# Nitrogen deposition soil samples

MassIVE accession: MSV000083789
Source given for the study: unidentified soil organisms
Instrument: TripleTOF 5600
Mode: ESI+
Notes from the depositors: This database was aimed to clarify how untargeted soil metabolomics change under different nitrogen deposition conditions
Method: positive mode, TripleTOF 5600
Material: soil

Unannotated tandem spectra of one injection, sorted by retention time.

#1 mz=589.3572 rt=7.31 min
  120.960 (26)
  149.028 (9)
  279.189 (16)
  289.142 (100)
  296.256 (4)
  318.232 (47)
  319.234 (32)
  319.254 (13)
  321.265 (24)
  589.364 (29)

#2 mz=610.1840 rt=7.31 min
  73.046 (5)
  107.088 (9)
  135.122 (8)
  147.064 (10)
  147.114 (5)
  149.136 (7)
  156.102 (5)
  221.083 (23)
  233.230 (13)
  243.210 (10)
  245.228 (7)
  261.222 (18)
  267.002 (37)
  279.233 (29)
  280.228 (5)
  280.266 (12)
  281.049 (29)
  281.245 (10)
  296.258 (100)
  297.266 (40)
  298.267 (17)
  298.287 (11)
  313.232 (23)
  318.245 (19)
  355.071 (100)
  400.981 (17)
  431.305 (21)
  610.181 (55)

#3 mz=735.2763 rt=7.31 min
  159.090 (5)
  199.179 (33)
  227.176 (8)
  272.175 (9)
  296.209 (23)
  296.257 (48)
  297.268 (14)
  300.183 (14)
  339.082 (10)
  352.085 (5)
  367.115 (40)
  381.156 (21)
  395.122 (21)
  395.150 (55)
  526.336 (30)
  679.213 (51)
  735.279 (100)

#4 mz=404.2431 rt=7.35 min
  57.037 (5)
  57.070 (5)
  105.072 (64)
  107.049 (100)
  119.089 (31)
  121.031 (4)
  121.067 (38)
  133.065 (97)
  135.122 (17)
  136.923 (4)
  145.062 (13)
  147.081 (69)
  149.021 (48)
  163.075 (82)
  181.083 (14)
  237.160 (11)
  263.168 (35)

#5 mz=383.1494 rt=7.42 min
  77.040 (14)
  91.056 (14)
  119.088 (11)
  121.063 (45)
  133.103 (10)
  137.054 (15)
  149.024 (11)
  149.059 (25)
  151.074 (71)
  165.021 (8)
  176.045 (11)
  177.054 (14)
  179.033 (11)
  203.109 (33)
  205.122 (33)
  217.079 (12)
  219.066 (43)
  233.079 (83)
  260.079 (10)
  319.197 (88)
  320.262 (15)
  327.092 (23)
  329.282 (11)
  337.190 (11)
  337.210 (11)
  337.229 (15)
  338.267 (12)
  383.146 (100)

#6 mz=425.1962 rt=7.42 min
  55.057 (5)
  57.071 (5)
  79.055 (6)
  95.086 (5)
  100.115 (12)
  113.094 (3)
  121.100 (5)
  199.075 (7)
  207.077 (4)
  220.093 (9)
  231.077 (19)
  248.077 (10)
  248.094 (18)
  259.068 (5)
  260.077 (8)
  263.109 (43)
  276.086 (30)
  279.099 (10)
  280.106 (21)
  291.099 (73)
  293.081 (19)
  308.103 (5)
  323.129 (100)
  323.144 (13)
  393.172 (6)

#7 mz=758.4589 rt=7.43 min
  207.063 (3)
  319.230 (7)
  320.255 (100)
  461.201 (5)
  473.323 (3)

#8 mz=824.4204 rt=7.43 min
  131.050 (24)
  137.057 (4)
  161.061 (40)
  163.075 (11)
  179.075 (35)
  199.067 (6)
  199.077 (39)
  307.100 (5)
  320.251 (8)
  320.269 (10)
  321.110 (5)
  337.124 (17)
  451.161 (29)
  483.178 (100)
  526.258 (13)
  553.242 (17)
  585.239 (46)
  687.312 (49)
  687.348 (15)
  705.312 (12)
  705.328 (12)
  705.351 (15)
  789.388 (24)
  824.433 (12)

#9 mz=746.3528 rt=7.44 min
  131.084 (17)
  163.074 (14)
  283.262 (18)
  383.152 (36)
  439.205 (23)
  439.220 (46)
  449.296 (31)
  462.193 (8)
  600.338 (9)
  665.585 (66)
  693.503 (19)
  701.499 (10)
  705.512 (29)
  729.497 (10)
  746.357 (100)

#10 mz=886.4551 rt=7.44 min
  80.048 (4)
  85.067 (6)
  161.062 (10)
  207.063 (30)
  225.078 (21)
  309.132 (100)
  321.111 (17)
  351.109 (6)
  383.159 (24)
  391.223 (23)
  397.306 (19)
  415.339 (13)
  421.221 (3)
  430.341 (3)
  613.307 (8)
  633.272 (8)
  886.468 (40)

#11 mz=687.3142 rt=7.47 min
  108.052 (17)
  137.059 (19)
  147.080 (49)
  161.138 (7)
  199.079 (30)
  280.263 (81)
  297.105 (9)
  298.264 (92)
  322.123 (19)
  342.012 (20)
  390.234 (74)
  409.206 (65)
  451.159 (34)
  483.173 (100)
  553.211 (13)
  553.289 (25)
  585.264 (71)
  669.422 (42)
  669.462 (14)

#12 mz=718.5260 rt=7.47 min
  89.061 (7)
  105.072 (3)
  113.133 (2)
  131.084 (4)
  133.087 (7)
  177.113 (6)
  221.137 (4)
  280.275 (6)
  287.260 (3)
  298.276 (2)
  346.283 (4)
  355.303 (5)
  379.161 (7)
  384.324 (26)
  395.188 (9)
  401.354 (21)
  423.277 (5)
  439.207 (9)
  665.599 (62)
  665.629 (7)
  683.601 (21)
  683.623 (8)
  701.480 (22)
  701.529 (11)
  701.615 (19)
  701.645 (9)
  716.261 (6)
  718.534 (100)

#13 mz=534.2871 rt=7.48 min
  105.070 (53)
  119.047 (9)
  119.085 (4)
  121.065 (18)
  173.082 (21)
  177.168 (11)
  249.107 (13)
  369.159 (23)
  489.214 (71)
  517.206 (100)
  534.282 (46)

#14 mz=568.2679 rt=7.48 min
  80.050 (100)
  105.070 (32)
  111.047 (7)
  119.053 (9)
  249.113 (13)
  323.228 (4)
  462.189 (22)
  489.222 (18)

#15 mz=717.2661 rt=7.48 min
  179.074 (6)
  293.049 (7)
  298.284 (4)
  320.110 (2)
  321.116 (7)
  329.163 (5)
  351.117 (38)
  363.120 (29)
  364.138 (18)
  378.144 (43)
  646.421 (4)
  700.501 (11)
  717.270 (100)

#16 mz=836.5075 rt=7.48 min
  121.106 (8)
  321.269 (14)
  511.210 (35)
  672.468 (100)

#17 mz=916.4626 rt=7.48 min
  191.067 (22)
  193.083 (34)
  207.065 (31)
  209.071 (4)
  209.085 (28)
  293.136 (42)
  309.133 (100)
  603.283 (20)

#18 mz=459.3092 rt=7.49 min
  93.076 (6)
  95.086 (8)
  113.025 (27)
  123.120 (4)
  149.133 (6)
  167.072 (100)
  175.149 (9)
  201.160 (7)
  221.188 (5)
  405.371 (7)
  423.329 (3)
  423.370 (10)
  441.339 (3)

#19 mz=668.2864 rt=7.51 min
  263.235 (3)
  348.297 (7)
  355.274 (5)
  371.152 (5)
  401.167 (5)
  416.160 (13)
  535.175 (35)
  535.210 (4)
  591.225 (5)
  615.239 (16)
  633.247 (100)
  634.270 (3)
  651.250 (3)

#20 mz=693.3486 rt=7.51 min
  145.030 (14)
  177.056 (100)
  321.262 (4)
  395.186 (7)
  396.175 (9)
  396.193 (5)
  553.205 (4)

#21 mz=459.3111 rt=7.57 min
  113.023 (18)
  159.116 (4)
  161.132 (4)
  167.068 (62)
  423.286 (7)
  441.299 (100)
  441.370 (5)
  442.327 (7)
  459.312 (80)

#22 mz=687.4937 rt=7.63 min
  95.086 (3)
  133.066 (26)
  156.131 (8)
  161.136 (4)
  163.077 (8)
  223.136 (17)
  280.259 (33)
  298.270 (71)
  298.292 (11)
  373.177 (44)
  390.224 (100)
  390.239 (13)
  652.410 (25)
  669.612 (8)
  670.345 (17)
  687.495 (34)

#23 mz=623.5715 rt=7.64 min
  95.088 (7)
  97.102 (4)
  107.084 (4)
  109.101 (9)
  123.116 (6)
  137.099 (7)
  139.113 (5)
  142.125 (4)
  156.137 (7)
  161.129 (6)
  172.132 (4)
  175.147 (6)
  177.164 (7)
  179.184 (5)
  193.157 (7)
  219.177 (7)
  245.230 (19)
  263.238 (35)
  273.254 (13)
  273.269 (4)
  280.264 (66)
  281.243 (9)
  291.271 (28)
  298.274 (44)
  308.295 (100)
  309.304 (4)
  325.285 (7)
  587.391 (5)

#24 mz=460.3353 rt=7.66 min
  80.052 (3)
  93.073 (4)
  94.068 (8)
  95.088 (5)
  136.108 (7)
  178.158 (6)
  213.107 (41)
  236.148 (13)
  255.151 (36)
  297.191 (33)
  339.241 (60)
  339.262 (8)
  346.260 (6)
  381.292 (100)

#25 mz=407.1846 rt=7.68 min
  69.072 (6)
  71.085 (12)
  91.052 (4)
  93.069 (5)
  95.088 (7)
  123.047 (12)
  139.037 (7)
  153.018 (100)
  171.081 (10)
  173.099 (15)
  179.032 (22)
  181.066 (7)
  192.093 (8)
  197.092 (13)
  197.107 (8)
  199.111 (22)
  211.111 (15)
  213.089 (20)
  221.105 (11)
  225.096 (19)
  239.106 (13)
  247.104 (12)
  281.148 (28)
  293.191 (19)
  318.090 (10)
  333.116 (99)
  339.130 (27)
  351.127 (90)

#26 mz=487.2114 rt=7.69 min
  373.072 (5)
  385.107 (4)
  385.119 (3)
  387.083 (24)
  401.107 (4)
  402.117 (8)
  403.118 (100)
  429.140 (4)
  444.150 (16)
  445.163 (56)
  487.206 (70)

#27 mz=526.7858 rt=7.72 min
  69.071 (3)
  73.027 (4)
  85.029 (35)
  97.032 (37)
  105.070 (4)
  115.042 (43)
  127.044 (24)
  145.050 (63)
  159.111 (16)
  161.134 (16)
  163.063 (11)
  255.206 (100)
  256.219 (24)
  257.228 (27)
  273.224 (90)
  295.097 (47)
  417.322 (47)
  417.334 (60)
  435.270 (39)
  435.305 (35)

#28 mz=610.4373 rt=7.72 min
  73.048 (11)
  100.112 (19)
  156.102 (16)
  156.136 (24)
  167.106 (11)
  183.133 (23)
  183.150 (6)
  221.087 (48)
  241.196 (26)
  251.231 (14)
  267.001 (14)
  279.236 (39)
  281.053 (7)
  297.247 (99)
  298.219 (7)
  355.056 (72)
  355.079 (100)
  356.062 (16)
  601.936 (52)
  602.437 (63)

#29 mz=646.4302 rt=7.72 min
  137.090 (3)
  181.086 (4)
  263.164 (13)
  305.174 (100)
  346.270 (7)
  610.517 (6)

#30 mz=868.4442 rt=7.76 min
  193.089 (6)
  291.102 (7)
  301.077 (3)
  319.093 (20)
  319.107 (7)
  320.110 (6)
  323.130 (8)
  351.125 (100)
  421.169 (11)
  421.186 (4)
  453.177 (9)
  453.191 (41)
  453.218 (6)
  513.206 (5)
  571.341 (10)
  572.331 (8)
  583.247 (4)
  717.330 (17)
  749.342 (24)
  749.371 (8)
  797.545 (5)

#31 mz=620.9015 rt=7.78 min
  72.049 (1)
  100.112 (8)
  121.103 (1)
  142.090 (3)
  156.142 (2)
  166.127 (7)
  171.149 (5)
  199.145 (3)
  210.146 (8)
  224.168 (7)
  298.212 (1)
  323.222 (11)
  564.852 (27)
  564.869 (19)
  565.339 (6)
  601.929 (8)
  602.447 (16)
  611.920 (10)
  612.917 (6)
  612.940 (4)
  620.901 (100)

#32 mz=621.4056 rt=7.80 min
  81.069 (4)
  95.083 (3)
  100.114 (49)
  107.086 (10)
  109.102 (3)
  133.099 (11)
  163.145 (4)
  212.123 (9)
  224.159 (20)
  233.150 (10)
  275.175 (11)
  314.275 (12)
  401.244 (7)
  487.403 (22)
  492.834 (22)
  550.877 (8)
  556.363 (100)
  564.857 (16)
  565.353 (77)
  612.383 (81)
  612.871 (8)
  612.905 (93)
  613.427 (73)
  621.412 (20)

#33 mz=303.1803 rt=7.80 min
  75.030 (6)
  95.087 (4)
  104.983 (8)
  119.000 (18)
  121.015 (100)
  137.008 (5)
  203.092 (43)
  285.168 (35)

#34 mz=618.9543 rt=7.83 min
  72.043 (4)
  100.039 (14)
  100.110 (19)
  128.101 (28)
  156.099 (15)
  156.138 (22)
  157.098 (12)
  166.123 (6)
  194.111 (10)
  199.145 (26)
  224.163 (26)
  241.193 (40)
  269.180 (15)
  270.176 (19)
  270.193 (8)
  279.129 (12)
  283.016 (8)
  298.218 (26)
  397.271 (21)
  411.287 (19)
  448.280 (5)
  481.839 (10)
  510.365 (16)
  510.379 (19)
  566.396 (28)
  601.920 (100)
  602.415 (17)
  602.431 (72)

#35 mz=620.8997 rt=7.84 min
  100.110 (8)
  100.120 (5)
  138.123 (4)
  210.150 (7)
  533.257 (7)
  549.356 (14)
  550.860 (11)
  561.263 (4)
  564.855 (100)
  565.334 (11)
  565.354 (21)
  565.385 (7)
  593.254 (4)
  603.923 (15)
  612.380 (15)
  612.416 (17)
  612.915 (54)

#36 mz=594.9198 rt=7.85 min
  100.114 (77)
  128.106 (17)
  149.021 (6)
  156.103 (25)
  156.141 (75)
  157.093 (6)
  157.102 (12)
  157.143 (6)
  199.139 (56)
  223.131 (7)
  269.185 (25)
  284.196 (17)
  298.216 (65)
  397.277 (10)
  496.362 (100)
  510.367 (56)

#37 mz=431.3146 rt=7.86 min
  57.070 (9)
  91.060 (4)
  95.088 (8)
  97.064 (4)
  107.048 (4)
  109.101 (32)
  123.082 (32)
  123.115 (17)
  133.101 (13)
  159.116 (19)
  161.134 (100)
  186.151 (16)
  253.194 (31)
  289.207 (65)
  289.219 (88)

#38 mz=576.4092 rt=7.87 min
  85.031 (5)
  91.059 (3)
  109.102 (15)
  111.041 (4)
  119.089 (10)
  144.105 (2)
  146.124 (9)
  155.011 (7)
  189.160 (2)
  299.260 (53)
  324.301 (2)
  523.276 (19)
  523.299 (9)
  532.426 (28)
  541.268 (6)
  541.288 (6)
  541.399 (13)
  576.412 (100)

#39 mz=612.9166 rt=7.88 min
  58.072 (4)
  86.099 (14)
  100.112 (40)
  335.130 (7)
  344.713 (14)
  355.062 (4)
  439.355 (8)
  492.844 (4)
  556.380 (49)
  556.862 (9)
  556.879 (47)
  557.344 (4)
  603.922 (14)
  612.920 (100)

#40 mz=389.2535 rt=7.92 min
  91.054 (12)
  99.045 (25)
  116.971 (100)
  133.065 (14)
  267.002 (81)
  267.993 (20)
  356.067 (93)

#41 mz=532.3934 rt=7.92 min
  109.101 (8)
  119.090 (15)
  120.076 (21)
  135.115 (12)
  145.105 (13)
  147.116 (10)
  149.134 (20)
  161.137 (25)
  191.181 (22)
  201.148 (8)
  201.167 (11)
  203.178 (38)
  227.181 (4)
  227.209 (12)
  239.163 (4)
  255.212 (13)
  261.198 (9)
  285.195 (5)
  289.184 (5)
  289.199 (20)
  405.340 (54)
  409.347 (38)
  455.352 (100)
  487.365 (24)
  487.387 (18)
  497.344 (6)
  497.371 (12)
  515.363 (30)

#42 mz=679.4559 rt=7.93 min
  120.081 (3)
  163.083 (4)
  199.185 (12)
  233.155 (6)
  261.153 (10)
  261.165 (7)
  289.187 (7)
  298.355 (12)
  301.225 (17)
  314.140 (5)
  327.222 (8)
  357.266 (8)
  363.203 (5)
  374.250 (27)
  402.289 (8)
  436.264 (20)
  470.333 (9)
  487.364 (6)
  521.313 (9)
  521.334 (6)
  566.443 (5)
  643.388 (14)
  644.434 (7)
  661.391 (4)
  661.473 (25)
  662.388 (7)
  662.432 (100)

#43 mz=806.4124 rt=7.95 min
  161.056 (5)
  163.077 (5)
  199.076 (15)
  289.088 (43)
  297.110 (12)
  303.099 (5)
  321.112 (51)
  321.148 (3)
  322.126 (8)
  322.144 (5)
  337.080 (5)
  337.108 (58)
  391.148 (34)
  407.175 (4)
  419.123 (15)
  423.159 (4)
  423.179 (34)
  436.127 (8)
  439.188 (4)
  451.159 (30)
  483.181 (100)
  525.237 (6)
  525.255 (6)
  585.208 (5)
  585.245 (51)
  585.272 (10)
  687.315 (72)

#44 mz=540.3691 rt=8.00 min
  95.087 (3)
  228.232 (100)
  263.228 (16)
  313.214 (11)
  522.341 (36)

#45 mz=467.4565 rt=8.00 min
  55.058 (4)
  67.061 (14)
  69.069 (5)
  95.088 (14)
  102.092 (6)
  105.071 (6)
  111.081 (12)
  111.123 (12)
  125.092 (3)
  205.199 (18)
  223.203 (48)
  223.213 (8)
  228.233 (100)
  240.233 (92)
  269.149 (19)
  326.288 (5)
  346.210 (16)

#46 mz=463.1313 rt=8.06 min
  73.047 (6)
  147.063 (5)
  149.046 (12)
  191.000 (4)
  207.032 (41)
  223.063 (40)
  248.988 (5)
  265.016 (4)
  267.002 (13)
  281.050 (100)
  297.088 (12)
  355.067 (17)
  371.102 (7)
  434.163 (5)

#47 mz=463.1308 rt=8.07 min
  73.047 (8)
  149.045 (13)
  207.032 (54)
  223.063 (59)
  248.987 (5)
  265.022 (9)
  267.000 (33)
  281.051 (100)
  297.086 (17)
  339.038 (3)
  355.072 (17)
  371.100 (3)

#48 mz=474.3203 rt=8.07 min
  69.074 (5)
  81.069 (11)
  107.091 (6)
  109.102 (9)
  119.091 (11)
  144.103 (7)
  161.131 (5)
  191.176 (6)
  207.034 (28)
  248.981 (16)
  255.191 (11)
  365.293 (4)
  411.364 (11)
  421.356 (14)
  439.353 (100)
  456.365 (6)
  457.281 (14)
  457.349 (6)

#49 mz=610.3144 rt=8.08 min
  73.046 (4)
  80.050 (71)
  91.052 (7)
  119.085 (88)
  133.063 (13)
  147.071 (5)
  221.081 (14)
  235.155 (8)
  243.101 (14)
  263.127 (22)
  281.054 (10)
  307.132 (4)
  333.230 (4)
  355.071 (53)
  397.202 (12)
  411.172 (11)
  415.039 (4)
  531.237 (10)
  531.274 (100)

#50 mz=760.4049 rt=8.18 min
  109.101 (7)
  151.078 (12)
  161.059 (23)
  179.071 (57)
  199.078 (16)
  263.125 (18)
  291.103 (56)
  295.135 (9)
  309.297 (9)
  323.128 (78)
  348.297 (7)
  355.300 (10)
  384.320 (22)
  393.176 (69)
  401.360 (37)
  425.194 (100)
  435.349 (42)
  487.445 (12)
  527.271 (21)
  665.597 (47)
  683.611 (17)
  701.613 (28)
  701.638 (10)
  707.536 (10)
  725.445 (7)
  725.514 (21)
  743.532 (11)
  760.396 (11)

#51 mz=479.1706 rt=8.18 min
  107.048 (7)
  123.025 (11)
  135.024 (12)
  136.038 (16)
  139.056 (46)
  161.041 (13)
  165.067 (13)
  165.081 (13)
  173.059 (4)
  176.031 (5)
  202.047 (39)
  205.064 (41)
  231.082 (92)
  231.096 (16)
  240.233 (26)
  244.824 (5)
  259.059 (11)
  283.083 (17)
  285.092 (100)
  293.088 (23)
  311.114 (6)
  335.108 (19)
  426.328 (28)
  437.144 (7)
  461.164 (37)
